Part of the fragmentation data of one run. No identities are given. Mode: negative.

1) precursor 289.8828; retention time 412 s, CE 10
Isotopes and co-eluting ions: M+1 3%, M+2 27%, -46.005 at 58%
ProductMz;I(rel)
134.8938;0.532
201.8488;0.923
227.8829;0.539
238.0794;0.590
244.8881;1.000
272.8691;0.385

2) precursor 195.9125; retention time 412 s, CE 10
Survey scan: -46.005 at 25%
ProductMz;I(rel)
152.9165;1.000

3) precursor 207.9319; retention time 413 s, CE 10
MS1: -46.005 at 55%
ProductMz;I(rel)
85.0297;1.000
101.9477;0.352

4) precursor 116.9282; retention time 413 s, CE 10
ProductMz;I(rel)
97.0285;0.393
99.9234;1.000
99.9274;0.314
116.9270;0.705

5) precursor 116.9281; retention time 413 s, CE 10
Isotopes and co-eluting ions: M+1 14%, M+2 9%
ProductMz;I(rel)
51.8573;0.368
52.5716;0.090
52.5763;0.326
65.2806;0.187
79.4293;0.115
84.6341;0.223
89.1809;0.193
89.7965;0.126
94.1792;0.109
101.5953;0.133
102.4348;0.235
113.8651;0.217
116.9269;1.000

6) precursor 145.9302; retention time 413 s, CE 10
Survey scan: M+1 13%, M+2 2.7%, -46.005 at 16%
ProductMz;I(rel)
52.7156;0.483
60.7626;1.000

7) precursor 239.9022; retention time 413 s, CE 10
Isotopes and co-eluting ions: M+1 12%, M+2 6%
ProductMz;I(rel)
94.9838;0.289
130.9118;0.434
132.9008;0.181
139.0733;0.687
146.9569;0.217
149.9090;0.650
174.9577;0.735
174.9778;0.181
221.8794;0.277
222.8576;0.289
225.8686;1.000

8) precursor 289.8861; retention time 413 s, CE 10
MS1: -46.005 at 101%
ProductMz;I(rel)
164.9970;0.511
194.8713;0.771
201.8891;0.857
209.8748;0.686
224.9347;1.000

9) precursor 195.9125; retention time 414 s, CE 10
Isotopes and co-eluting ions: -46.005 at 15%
ProductMz;I(rel)
99.9254;1.000
150.8989;0.645

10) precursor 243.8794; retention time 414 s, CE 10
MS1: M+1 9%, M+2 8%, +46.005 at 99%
ProductMz;I(rel)
80.9643;1.000
114.9865;0.865
116.9274;0.729
180.9083;0.562

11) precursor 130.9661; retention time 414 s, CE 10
ProductMz;I(rel)
106.3908;1.000

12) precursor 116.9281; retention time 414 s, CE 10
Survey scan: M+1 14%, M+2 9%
ProductMz;I(rel)
116.9276;1.000
116.9320;0.327
117.2549;0.106

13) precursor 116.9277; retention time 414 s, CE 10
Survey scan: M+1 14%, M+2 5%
ProductMz;I(rel)
63.9246;0.138
67.0036;0.536
99.9290;0.694
106.0592;0.319
107.0677;0.304
116.9278;1.000

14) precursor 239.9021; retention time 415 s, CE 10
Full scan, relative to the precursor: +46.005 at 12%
ProductMz;I(rel)
86.9771;1.000
149.9062;0.390
152.9225;0.377
156.9075;0.571
182.1630;0.260
183.9850;0.455
207.8578;0.377

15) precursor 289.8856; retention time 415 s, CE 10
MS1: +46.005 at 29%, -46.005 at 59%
ProductMz;I(rel)
209.8716;0.662
209.8779;0.500
221.4743;0.711
225.8677;1.000

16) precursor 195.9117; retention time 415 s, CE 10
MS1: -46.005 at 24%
ProductMz;I(rel)
159.8911;1.000

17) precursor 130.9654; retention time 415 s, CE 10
ProductMz;I(rel)
115.9235;1.000

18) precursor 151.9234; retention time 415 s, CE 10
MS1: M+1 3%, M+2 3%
ProductMz;I(rel)
84.8886;1.000

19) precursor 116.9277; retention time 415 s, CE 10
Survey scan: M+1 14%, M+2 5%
ProductMz;I(rel)
99.9239;0.200
116.9274;1.000

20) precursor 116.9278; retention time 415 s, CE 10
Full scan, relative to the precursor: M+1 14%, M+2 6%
ProductMz;I(rel)
63.8897;0.907
78.9359;1.000
96.8862;0.674
99.1337;0.558
116.9259;0.977

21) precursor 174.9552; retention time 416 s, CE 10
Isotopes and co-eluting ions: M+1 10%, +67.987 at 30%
ProductMz;I(rel)
86.9753;0.471
130.9645;0.177
130.9715;0.235
146.9631;1.000

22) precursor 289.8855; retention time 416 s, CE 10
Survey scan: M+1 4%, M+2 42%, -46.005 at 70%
ProductMz;I(rel)
201.8849;0.558
226.8795;0.750
227.8818;0.500
241.0761;0.269
243.8763;0.827
246.1414;1.000

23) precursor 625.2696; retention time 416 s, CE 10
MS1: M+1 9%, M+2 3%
ProductMz;I(rel)
387.7350;0.219
423.8000;0.451
428.7975;0.258
493.7586;0.232
495.2110;0.258
496.2041;0.193
545.1112;0.193
579.2766;0.373
580.0060;0.219
625.2740;1.000

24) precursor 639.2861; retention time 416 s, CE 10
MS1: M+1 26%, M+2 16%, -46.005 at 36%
ProductMz;I(rel)
101.0602;1.000
126.0261;0.359
254.8928;0.217
343.8434;0.348
402.7376;0.217
407.1496;0.304
425.1633;0.370
498.5232;0.152
509.2178;0.370
510.2246;0.967
576.6979;0.891
585.2288;0.228
593.2839;0.380
593.3029;0.467
594.2896;0.293
595.7801;0.261

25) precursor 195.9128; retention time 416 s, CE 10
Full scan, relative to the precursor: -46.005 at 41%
ProductMz;I(rel)
104.9295;0.392
106.9243;0.312
108.9075;0.458
149.9038;0.874
159.8886;1.000

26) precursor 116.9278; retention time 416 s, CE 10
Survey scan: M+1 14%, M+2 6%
ProductMz;I(rel)
99.9264;0.123
116.9281;1.000

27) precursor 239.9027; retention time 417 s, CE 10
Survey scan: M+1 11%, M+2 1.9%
ProductMz;I(rel)
87.9787;0.667
130.9721;0.379
131.8946;0.136
131.8986;0.566
146.9635;1.000
150.9102;0.633
174.9538;1.000
174.9627;0.467
181.1578;0.717
205.8187;0.383
222.0197;0.650
225.1443;0.641
225.1508;0.386
225.1576;0.309

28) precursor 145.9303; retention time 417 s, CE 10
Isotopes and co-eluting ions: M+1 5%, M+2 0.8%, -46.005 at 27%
ProductMz;I(rel)
74.9750;0.535
78.0310;1.000

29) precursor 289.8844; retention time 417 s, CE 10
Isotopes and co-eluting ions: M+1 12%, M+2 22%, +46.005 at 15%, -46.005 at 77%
ProductMz;I(rel)
130.9674;0.559
205.9034;0.706
226.8748;1.000
237.8557;0.647
255.8954;0.912

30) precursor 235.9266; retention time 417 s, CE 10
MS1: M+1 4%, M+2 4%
ProductMz;I(rel)
101.9399;1.000
129.8989;0.533
146.9369;0.423
147.9111;0.518

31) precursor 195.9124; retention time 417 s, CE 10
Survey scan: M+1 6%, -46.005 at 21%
ProductMz;I(rel)
80.1247;0.366
100.9912;0.342
104.9300;1.000
195.9111;0.585

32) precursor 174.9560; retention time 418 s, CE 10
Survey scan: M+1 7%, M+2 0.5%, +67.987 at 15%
ProductMz;I(rel)
86.9770;0.676
174.9556;1.000

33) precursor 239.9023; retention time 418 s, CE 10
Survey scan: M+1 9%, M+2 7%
ProductMz;I(rel)
86.9746;0.576
149.9097;0.818
150.9140;1.000
151.9017;0.879
196.9082;1.000

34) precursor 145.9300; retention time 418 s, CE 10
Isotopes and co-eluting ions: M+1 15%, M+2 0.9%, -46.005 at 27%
ProductMz;I(rel)
143.8992;1.000

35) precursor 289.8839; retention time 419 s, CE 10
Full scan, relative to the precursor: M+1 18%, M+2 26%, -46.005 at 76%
ProductMz;I(rel)
227.8786;1.000
260.9847;1.000
271.8676;0.455

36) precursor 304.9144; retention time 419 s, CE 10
ProductMz;I(rel)
130.9648;1.000
207.8578;0.659
237.0816;0.523
250.0923;0.500
286.8406;0.432

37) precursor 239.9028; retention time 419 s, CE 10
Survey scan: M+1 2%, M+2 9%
ProductMz;I(rel)
86.9761;0.278
102.9698;0.481
116.9298;0.815
130.9658;0.629
148.8968;0.352
151.9238;0.370
165.9865;0.352
171.0601;1.000
173.1182;0.278
174.9569;0.500
225.1454;0.594
225.1504;0.438

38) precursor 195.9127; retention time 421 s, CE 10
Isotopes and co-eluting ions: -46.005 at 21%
ProductMz;I(rel)
57.0271;0.571
105.9307;0.786
149.9065;0.893
159.8958;1.000

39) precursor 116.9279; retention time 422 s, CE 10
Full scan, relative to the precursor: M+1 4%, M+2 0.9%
ProductMz;I(rel)
50.0371;0.512
71.0866;0.366
86.0010;0.424
97.8582;0.409
97.9122;0.539
99.9254;1.000
99.9297;0.272
116.9279;0.629

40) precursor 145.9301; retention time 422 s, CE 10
ProductMz;I(rel)
53.6534;0.895
98.1864;1.000

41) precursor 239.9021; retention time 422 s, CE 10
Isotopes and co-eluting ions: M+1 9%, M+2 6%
ProductMz;I(rel)
149.9092;0.282
150.9133;0.905
151.8964;0.270
151.9213;0.541
156.0630;0.246
166.9104;0.259
169.0654;1.000

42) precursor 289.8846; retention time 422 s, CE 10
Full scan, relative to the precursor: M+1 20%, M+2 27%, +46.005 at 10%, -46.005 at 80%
ProductMz;I(rel)
201.1115;0.268
201.8889;0.411
207.8561;1.000
218.9789;0.929
227.8811;0.339
243.8781;0.875

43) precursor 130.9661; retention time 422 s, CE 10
ProductMz;I(rel)
58.1734;0.442
67.6397;0.575
67.8672;1.000

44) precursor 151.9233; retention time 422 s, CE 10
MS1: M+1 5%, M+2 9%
ProductMz;I(rel)
125.0954;1.000
132.9043;0.369

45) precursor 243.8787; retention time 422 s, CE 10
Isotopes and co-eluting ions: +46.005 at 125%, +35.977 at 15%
ProductMz;I(rel)
115.9227;0.158
128.9485;0.294
134.0977;0.150
174.9571;1.000
218.0798;0.168

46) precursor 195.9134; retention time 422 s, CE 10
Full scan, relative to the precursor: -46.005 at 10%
ProductMz;I(rel)
131.8976;1.000

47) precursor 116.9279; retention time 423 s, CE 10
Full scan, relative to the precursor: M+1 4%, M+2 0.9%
ProductMz;I(rel)
54.0995;0.590
99.9232;0.262
116.9255;0.292
116.9295;1.000

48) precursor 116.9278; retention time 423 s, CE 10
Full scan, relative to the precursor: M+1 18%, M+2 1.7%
ProductMz;I(rel)
91.9397;0.173
94.8958;0.062
99.9255;0.252
109.9230;0.089
116.9274;1.000

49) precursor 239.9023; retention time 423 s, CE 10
ProductMz;I(rel)
130.9646;0.295
132.9049;0.181
149.8907;0.181
149.9065;0.276
151.9223;0.752
174.9524;0.469
174.9565;0.222
187.0848;0.248
220.8399;1.000
223.8307;0.143

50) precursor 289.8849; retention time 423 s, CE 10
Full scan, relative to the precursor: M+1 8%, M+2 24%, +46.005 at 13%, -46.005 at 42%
ProductMz;I(rel)
157.8953;0.681
227.2645;0.449
227.8843;0.696
227.9412;0.232
245.8994;1.000

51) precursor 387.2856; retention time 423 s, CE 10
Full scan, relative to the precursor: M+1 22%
ProductMz;I(rel)
174.9595;1.000
243.8768;0.585
299.8369;0.434
343.8235;0.509
344.8644;0.924
369.7421;0.377

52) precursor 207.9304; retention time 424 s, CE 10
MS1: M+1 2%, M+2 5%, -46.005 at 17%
ProductMz;I(rel)
80.9626;0.864
101.9416;1.000

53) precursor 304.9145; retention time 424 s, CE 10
ProductMz;I(rel)
128.9266;0.762
150.9146;0.316
174.9570;1.000
178.0882;0.333
207.8657;0.254

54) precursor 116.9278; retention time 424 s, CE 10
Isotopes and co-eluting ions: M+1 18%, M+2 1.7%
ProductMz;I(rel)
99.9234;0.132
99.9274;0.264
116.9280;1.000

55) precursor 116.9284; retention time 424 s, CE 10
ProductMz;I(rel)
68.9454;0.583
71.0295;0.415
90.0233;0.889
97.0639;0.247
99.9263;1.000
100.9260;0.306
104.0059;0.861
109.9962;0.306
114.0567;0.389
116.9291;1.000

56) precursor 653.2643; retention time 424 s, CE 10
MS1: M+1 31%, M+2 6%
ProductMz;I(rel)
274.7922;0.293
351.7855;0.121
406.9356;0.371
458.7346;0.243
494.5104;0.207
653.2679;1.000

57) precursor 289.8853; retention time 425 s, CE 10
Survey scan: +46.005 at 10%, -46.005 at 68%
ProductMz;I(rel)
50.0627;0.487
92.9973;0.833
203.9010;0.700
206.8998;0.533
228.8763;1.000

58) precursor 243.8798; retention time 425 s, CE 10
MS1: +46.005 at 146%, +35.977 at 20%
ProductMz;I(rel)
117.9303;1.000
130.9665;0.700
157.8953;0.521
174.9552;0.450
201.8775;0.500

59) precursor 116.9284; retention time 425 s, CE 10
ProductMz;I(rel)
98.2304;0.084
98.2423;0.074
99.9284;0.389
116.9293;1.000

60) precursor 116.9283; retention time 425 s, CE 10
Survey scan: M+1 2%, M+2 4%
ProductMz;I(rel)
50.2599;0.609
61.2128;0.731
61.3628;0.701
63.5702;0.289
68.2291;0.457
81.2281;0.426
81.6942;0.563
83.4616;0.301
83.8211;0.381
90.6914;0.442
98.7846;0.883
100.6237;0.347
108.1194;0.563
113.2379;0.228
116.9256;1.000
116.9296;0.398

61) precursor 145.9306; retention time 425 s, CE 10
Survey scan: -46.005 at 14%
ProductMz;I(rel)
141.1116;1.000

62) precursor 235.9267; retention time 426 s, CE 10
ProductMz;I(rel)
101.9416;0.228
102.9493;0.177
145.9305;0.228
151.9207;0.620
161.9093;1.000
198.9158;0.240

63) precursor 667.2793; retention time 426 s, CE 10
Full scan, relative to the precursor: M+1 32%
ProductMz;I(rel)
579.2614;0.325
600.6487;0.422
667.2784;1.000

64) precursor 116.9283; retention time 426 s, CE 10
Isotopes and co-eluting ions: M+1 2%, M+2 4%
ProductMz;I(rel)
83.3270;0.297
99.9257;0.648
100.9267;0.166
116.9287;1.000

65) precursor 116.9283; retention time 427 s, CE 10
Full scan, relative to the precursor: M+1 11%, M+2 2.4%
ProductMz;I(rel)
73.0077;0.225
75.9232;0.098
79.9559;0.118
85.9962;0.101
86.9942;0.095
99.9247;0.367
116.9292;1.000

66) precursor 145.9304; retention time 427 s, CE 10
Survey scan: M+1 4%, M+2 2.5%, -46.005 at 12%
ProductMz;I(rel)
131.8969;1.000

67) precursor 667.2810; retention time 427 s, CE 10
ProductMz;I(rel)
341.1341;0.976
579.2703;0.195
584.6335;0.521
604.6478;0.807
630.2408;0.507
667.2846;1.000

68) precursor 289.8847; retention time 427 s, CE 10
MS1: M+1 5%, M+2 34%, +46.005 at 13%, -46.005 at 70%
ProductMz;I(rel)
200.1283;0.481
203.9008;0.385
243.8795;1.000
273.9097;0.711

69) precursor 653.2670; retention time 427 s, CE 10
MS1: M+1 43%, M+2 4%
ProductMz;I(rel)
349.0576;0.115
445.0078;0.154
502.4750;0.123
561.9996;0.200
626.1564;0.292
653.2658;1.000

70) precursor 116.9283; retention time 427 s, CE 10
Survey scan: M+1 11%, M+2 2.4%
ProductMz;I(rel)
75.9307;0.147
99.9232;0.482
99.9280;0.615
99.9318;0.215
116.9287;1.000

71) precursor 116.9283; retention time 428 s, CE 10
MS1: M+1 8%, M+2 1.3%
ProductMz;I(rel)
68.8929;0.159
78.9857;0.203
79.8990;0.221
89.9924;0.159
95.0339;0.142
99.9223;1.000
101.1116;0.177
104.0929;0.133
107.8850;0.522
107.9874;0.319
116.9303;0.168

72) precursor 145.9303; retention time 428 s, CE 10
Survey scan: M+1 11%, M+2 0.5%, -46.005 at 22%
ProductMz;I(rel)
102.9690;1.000

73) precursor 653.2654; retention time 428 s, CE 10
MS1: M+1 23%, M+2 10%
ProductMz;I(rel)
565.2700;1.000
608.7664;0.591
653.2611;0.364

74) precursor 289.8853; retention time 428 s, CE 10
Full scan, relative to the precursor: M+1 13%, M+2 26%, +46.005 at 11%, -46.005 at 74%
ProductMz;I(rel)
191.3294;1.000

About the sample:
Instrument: Waters SYNAPT G2-S
